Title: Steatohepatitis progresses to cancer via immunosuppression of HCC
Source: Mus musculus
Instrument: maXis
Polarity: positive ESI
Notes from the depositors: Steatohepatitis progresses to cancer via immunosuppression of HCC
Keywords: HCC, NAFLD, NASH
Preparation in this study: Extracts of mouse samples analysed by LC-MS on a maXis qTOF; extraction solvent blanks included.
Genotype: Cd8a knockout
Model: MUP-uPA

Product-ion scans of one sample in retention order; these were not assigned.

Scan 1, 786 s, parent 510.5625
Peak m/z	RA
254.2461	25
256.2668	25
258.2789	34
289.7381	25
413.4396	23
492.5397	42
507.3166	24
508.5468	213
508.5807	292
510.5631	1000

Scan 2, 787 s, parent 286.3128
Peak m/z	RA
192.8724	87
193.0643	71
210.8820	63
215.8918	91
220.8630	114
238.8783	59
261.8933	244
268.2558	67
268.3087	98
286.3145	1000

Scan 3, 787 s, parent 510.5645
Peak m/z	RA
85.1060	22
211.0034	21
254.2601	20
254.2884	27
492.4892	22
492.5493	35
507.3524	23
508.5443	177
508.5781	172
510.5619	1000

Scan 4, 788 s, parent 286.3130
Peak m/z	RA
214.1407	99
215.8962	62
229.1102	92
243.8813	46
253.9129	56
280.8931	66
284.3329	95
286.3124	1000

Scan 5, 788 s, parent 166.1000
Peak m/z	RA
85.0774	55
120.0808	232
124.0867	536
125.0912	105
166.1008	1000

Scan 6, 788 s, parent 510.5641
Peak m/z	RA
254.2853	44
282.3162	64
283.3380	23
284.2990	22
366.4108	21
408.4684	29
492.5556	67
506.9292	29
508.5513	330
510.5628	1000

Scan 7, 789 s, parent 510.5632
Peak m/z	RA
227.0583	24
254.2855	75
409.4701	26
409.7192	31
450.5142	25
492.5093	30
492.5390	57
493.5558	28
508.5750	313
510.5644	1000

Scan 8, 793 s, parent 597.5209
Peak m/z	RA
81.0318	75
81.0722	48
115.0821	54
123.1205	79
548.5029	48
594.5095	113
595.4002	61
595.5073	913
595.5953	70
597.5206	1000

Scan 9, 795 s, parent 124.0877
Peak m/z	RA
80.2821	37
124.0879	1000

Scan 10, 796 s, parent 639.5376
Peak m/z	RA
98.0066	167
319.3140	185
445.4214	194
517.4918	171
527.4871	602
545.4965	514
604.5800	194
619.5271	296
636.5030	324
637.5192	1000

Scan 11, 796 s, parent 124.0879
Peak m/z	RA
82.0360	43
124.0876	1000

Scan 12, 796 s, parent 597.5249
Peak m/z	RA
315.2755	53
431.3942	56
513.3090	64
530.5109	53
548.5091	61
576.5671	68
577.5531	52
595.4304	66
595.5066	1000
597.5289	656

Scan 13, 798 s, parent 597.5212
Peak m/z	RA
250.8766	51
307.2712	52
312.0128	43
314.2947	64
576.5063	64
577.5217	57
594.6189	59
595.3837	54
595.5042	941
597.5233	1000

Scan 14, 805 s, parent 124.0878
Peak m/z	RA
123.0941	106
123.9640	14
124.0387	237
124.0879	1000

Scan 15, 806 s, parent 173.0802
Peak m/z	RA
129.9520	49
133.9303	83
173.0818	1000

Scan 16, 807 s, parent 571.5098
Peak m/z	RA
219.0690	59
282.2781	96
284.2971	81
300.2899	64
537.1970	66
552.5344	53
568.5745	261
569.4827	64
569.5709	67
571.5075	1000

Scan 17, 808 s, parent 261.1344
Peak m/z	RA
123.0943	125
152.1095	49
213.1464	138
215.8908	89
228.8926	80
259.1491	170
261.1352	1000

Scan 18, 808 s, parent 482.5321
Peak m/z	RA
226.2577	35
254.2854	82
313.2733	47
360.2613	40
466.3041	32
479.2874	32
479.4860	43
480.5114	131
480.5481	67
482.5340	1000

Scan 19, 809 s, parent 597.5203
Peak m/z	RA
275.2171	42
328.3247	53
355.2386	38
530.5157	38
578.5357	37
587.3895	41
594.5894	92
595.4122	42
595.5058	431
597.5240	1000

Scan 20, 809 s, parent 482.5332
Peak m/z	RA
124.1147	37
214.2582	35
226.2530	32
254.2913	68
256.2614	58
435.3070	52
474.3044	52
480.2644	34
480.5153	145
482.5325	1000

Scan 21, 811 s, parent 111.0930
Peak m/z	RA
78.9979	99
83.9983	86
88.0043	698
89.0040	114
97.0103	1000
98.0062	107
106.0157	318
107.0145	97
109.0178	73
111.0925	80

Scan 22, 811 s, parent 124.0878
Peak m/z	RA
80.0505	25
83.0612	18
85.0655	18
124.0886	1000

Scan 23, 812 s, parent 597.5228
Peak m/z	RA
283.3010	48
312.3138	45
387.3244	41
504.4818	47
576.5680	41
594.6009	57
595.3032	45
595.4150	45
595.5064	426
597.5220	1000

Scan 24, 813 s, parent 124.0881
Peak m/z	RA
80.0496	27
124.0879	1000

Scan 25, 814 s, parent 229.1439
Peak m/z	RA
118.9631	74
121.9716	46
129.9694	48
179.0186	86
189.1145	36
189.9851	81
229.1446	1000

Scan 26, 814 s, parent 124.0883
Peak m/z	RA
83.0586	14
84.0505	15
104.9453	14
116.9694	14
124.0887	1000

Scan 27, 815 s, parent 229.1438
Peak m/z	RA
130.0866	77
148.0903	113
163.8415	58
163.9675	149
184.0389	61
184.8914	44
189.1147	69
204.9952	61
211.1232	72
229.1445	1000

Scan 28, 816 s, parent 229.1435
Peak m/z	RA
104.9516	55
119.9776	62
142.9902	88
182.1248	46
186.9805	46
189.0934	55
204.9927	51
229.1436	1000

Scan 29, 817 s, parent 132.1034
Peak m/z	RA
86.0961	804
87.0962	55
115.9605	24
121.9641	25
129.0338	63
132.1035	1000

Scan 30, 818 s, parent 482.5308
Peak m/z	RA
230.2533	82
254.2912	131
261.9508	67
282.3218	112
452.3050	73
462.4834	79
464.5188	105
465.5259	75
481.0100	77
482.5332	1000
